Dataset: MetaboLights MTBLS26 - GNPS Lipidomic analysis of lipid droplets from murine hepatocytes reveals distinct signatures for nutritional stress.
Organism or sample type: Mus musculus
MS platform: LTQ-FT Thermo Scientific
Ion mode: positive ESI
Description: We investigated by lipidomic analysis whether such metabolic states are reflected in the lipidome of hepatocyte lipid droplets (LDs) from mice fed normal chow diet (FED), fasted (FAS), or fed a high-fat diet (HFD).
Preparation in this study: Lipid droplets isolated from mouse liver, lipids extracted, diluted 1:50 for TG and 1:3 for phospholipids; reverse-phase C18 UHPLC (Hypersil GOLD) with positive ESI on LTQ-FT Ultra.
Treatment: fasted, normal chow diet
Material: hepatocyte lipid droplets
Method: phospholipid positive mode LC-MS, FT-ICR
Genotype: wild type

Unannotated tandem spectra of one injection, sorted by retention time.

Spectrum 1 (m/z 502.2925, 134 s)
strong (>30%): 361.1849 443.1918 484.1340
medium (5-30%): 269.2015 287.2294 441.2331 459.1780
weak (<5%): 163.0333 485.2030

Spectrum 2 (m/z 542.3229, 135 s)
strong (>30%): 483.1923 524.2713
medium (5-30%): 183.9954

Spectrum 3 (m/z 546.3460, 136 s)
strong (>30%): 183.9906 528.3127
medium (5-30%): 185.0693 186.0802 485.1781
weak (<5%): 526.3247 529.2026

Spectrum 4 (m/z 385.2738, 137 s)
strong (>30%): 91.0021 104.9528 106.9518 116.9561 119.0186 120.9605 129.0596 130.9969 133.0616 134.9659 143.0577 144.9968 147.1178 156.9989 158.9929 161.0371 169.1027 171.1182 173.1107 181.0818 183.0223 185.0083 187.1630 195.1113 197.1226 199.0120 211.1240 293.2202 367.2969
medium (5-30%): 93.0618 141.1239 175.1293 201.0607 209.1745 213.1337 223.0814

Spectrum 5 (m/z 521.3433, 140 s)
strong (>30%): 183.9835 503.2802
medium (5-30%): 184.9772
weak (<5%): 502.3047

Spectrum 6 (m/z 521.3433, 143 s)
strong (>30%): 183.9738 503.2984
medium (5-30%): 185.0091
weak (<5%): 502.3037

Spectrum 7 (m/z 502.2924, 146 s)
strong (>30%): 361.1989 443.2040 484.1402
medium (5-30%): 287.2126 441.1597 459.1949
weak (<5%): 162.9157 269.3241 485.0752

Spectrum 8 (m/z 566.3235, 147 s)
strong (>30%): 507.2030 548.2725
medium (5-30%): 183.9830

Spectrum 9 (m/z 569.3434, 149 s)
strong (>30%): 184.0031 551.3251
medium (5-30%): 185.0018 550.3566

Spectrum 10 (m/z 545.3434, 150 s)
strong (>30%): 183.9896 527.2868
medium (5-30%): 184.9921 526.3768

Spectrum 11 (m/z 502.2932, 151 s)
strong (>30%): 361.1949 443.1872 484.1278
medium (5-30%): 287.1910 441.2016 459.2852
weak (<5%): 162.8680 269.2689 330.2740 485.1405

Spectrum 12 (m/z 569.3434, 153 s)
strong (>30%): 183.9865 551.3195
medium (5-30%): 184.9701 550.3732

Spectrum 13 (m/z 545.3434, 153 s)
strong (>30%): 183.9643 527.2756
medium (5-30%): 184.9818
weak (<5%): 526.3248

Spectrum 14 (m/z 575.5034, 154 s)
strong (>30%): 245.1277 263.1700 313.2066 319.1799
medium (5-30%): 133.0525 135.0496 137.0220 145.0403 147.0273 149.0394 151.0546 161.1509 163.0060 165.1292 173.1621 175.0782 177.1598 189.1195 191.1520 199.1814 213.2162 219.2003 221.2026 237.2336 239.2152 247.3019 249.1902 265.2973 301.1696 311.1935 335.2607 339.2776 501.4576 517.4555 519.2526 557.4180

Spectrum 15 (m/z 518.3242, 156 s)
strong (>30%): 183.9866 500.2855
medium (5-30%): 459.1575

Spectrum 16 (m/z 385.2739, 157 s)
strong (>30%): 90.9306 92.9631 104.9289 106.9857 117.0485 118.9961 120.9890 129.0603 130.9750 132.9850 134.9857 142.9975 144.9943 146.9874 157.0779 159.0384 161.0370 169.0032 171.0146 173.0650 175.0288 181.0338 183.1048 185.0316 187.0450 197.0261 199.1902 201.0874 211.1553 213.1870 223.1688 367.1823
medium (5-30%): 94.9697 141.0520 155.0900 195.1396

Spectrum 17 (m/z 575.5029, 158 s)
strong (>30%): 245.2441 263.1264 313.2131 319.2026
medium (5-30%): 131.1183 133.1342 135.0355 145.0515 147.0572 149.1267 151.0642 159.1037 161.1470 163.0520 171.1161 173.1847 175.1731 177.1648 187.1519 189.1084 191.1458 219.1682 221.1595 235.1712 237.2467 239.0705 247.2184 265.1550 301.2581 311.2536 321.3087 339.2120 501.5369 517.3305 519.3243 557.3189

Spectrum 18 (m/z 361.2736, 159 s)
strong (>30%): 203.1020 269.1387
medium (5-30%): 90.9572 94.9699 104.9489 106.9495 109.0778 116.9647 118.9894 120.9923 129.0171 131.0103 132.9962 135.0376 143.0544 145.0004 146.9952 156.9933 159.0194 161.0424 171.0206 173.0340 175.1683 185.0589 187.0399 189.0519 197.1467 199.0941 201.0809 213.0613 215.0743 227.0625 241.2126 271.1661 287.1584 343.2492

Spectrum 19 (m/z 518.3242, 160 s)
strong (>30%): 183.9494 500.2668
medium (5-30%): 459.2129

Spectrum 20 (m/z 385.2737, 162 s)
strong (>30%): 90.9099 92.9842 104.9756 107.0443 116.9676 118.9833 121.0547 128.9807 130.9982 132.9898 135.0799 142.9915 144.9941 146.9749 156.9838 159.0339 161.0418 169.0012 170.9934 173.0444 181.0298 183.0269 185.1226 187.1084 195.0320 197.0343 199.0549 201.0704 209.1528 211.1728 213.0633 367.1963
medium (5-30%): 109.1213 141.0591 155.0735 175.1356

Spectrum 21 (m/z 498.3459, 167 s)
strong (>30%): 480.2782
medium (5-30%): 183.9537 184.9795 185.9738 437.2693
weak (<5%): 478.3157

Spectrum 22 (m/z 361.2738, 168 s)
strong (>30%): 203.0903 269.1599
medium (5-30%): 90.9685 95.0947 104.9898 106.9725 108.9561 116.9749 118.9877 121.1032 123.0524 128.9577 131.0831 133.0688 135.0519 143.0998 144.9940 147.0166 156.9992 159.0426 161.0352 171.0290 173.1733 175.0499 185.1418 187.0650 189.1111 197.1424 199.1958 201.0478 213.0498 227.1785 241.2469 271.2549 287.2123 343.1830

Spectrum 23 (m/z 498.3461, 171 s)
strong (>30%): 480.2817
medium (5-30%): 183.9637 185.0793 186.0568 437.1866
weak (<5%): 478.4414

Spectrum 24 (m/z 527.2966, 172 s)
strong (>30%): 181.0108 386.2624 509.1879
medium (5-30%): 124.9460 182.0563 385.3235 466.3025 468.1662
weak (<5%): 235.9726 270.2513 312.2653 467.2679 484.2985

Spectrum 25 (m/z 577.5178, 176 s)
strong (>30%): 265.1682 560.1780
medium (5-30%): 135.0291 239.1001 247.2038 313.2180 321.2324 519.2536
weak (<5%): 137.1609 149.0720 151.1458 163.0597 165.0573 177.0046 221.0804 278.2210 319.3320 320.3122 448.1110 488.2045 503.5332 559.1309

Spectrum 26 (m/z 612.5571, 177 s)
strong (>30%): 313.3210 339.2580 341.2667 355.0499 356.0973 357.1009 556.3024 594.3714 595.3865
medium (5-30%): 227.2796 262.1031 283.0740 298.9986 370.9487 423.3916 451.4453 465.5258 476.2689 493.6806 540.8219 552.3631 554.4229 559.7768 566.0933 576.2815 577.5594 587.5306
weak (<5%): 221.2402 255.3223 315.3094 368.4001 401.2235 425.5070 427.2355 510.5904 519.1337

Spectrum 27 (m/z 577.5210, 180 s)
strong (>30%): 265.2054 560.2097
medium (5-30%): 239.0758 247.1997 313.1999 321.2428 503.4268 519.2000
weak (<5%): 135.0100 137.1452 149.1114 151.1218 163.1413 177.1599 221.0338 278.2712 488.1660 559.3325

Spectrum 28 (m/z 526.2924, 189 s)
strong (>30%): 180.9402
medium (5-30%): 124.9270 171.1478 203.0500 269.2888 465.2722 467.2685 508.2444
weak (<5%): 131.0131 157.1489 166.0216 184.1651 185.1017 199.1063 235.0156

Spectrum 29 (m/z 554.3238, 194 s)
strong (>30%): 536.3717
medium (5-30%): 169.9536 439.2309 495.1902
weak (<5%): 227.2727 238.0909

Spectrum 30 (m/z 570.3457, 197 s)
strong (>30%): 184.0059 552.2775
medium (5-30%): 184.9960 551.3180
weak (<5%): 185.9741 550.3058
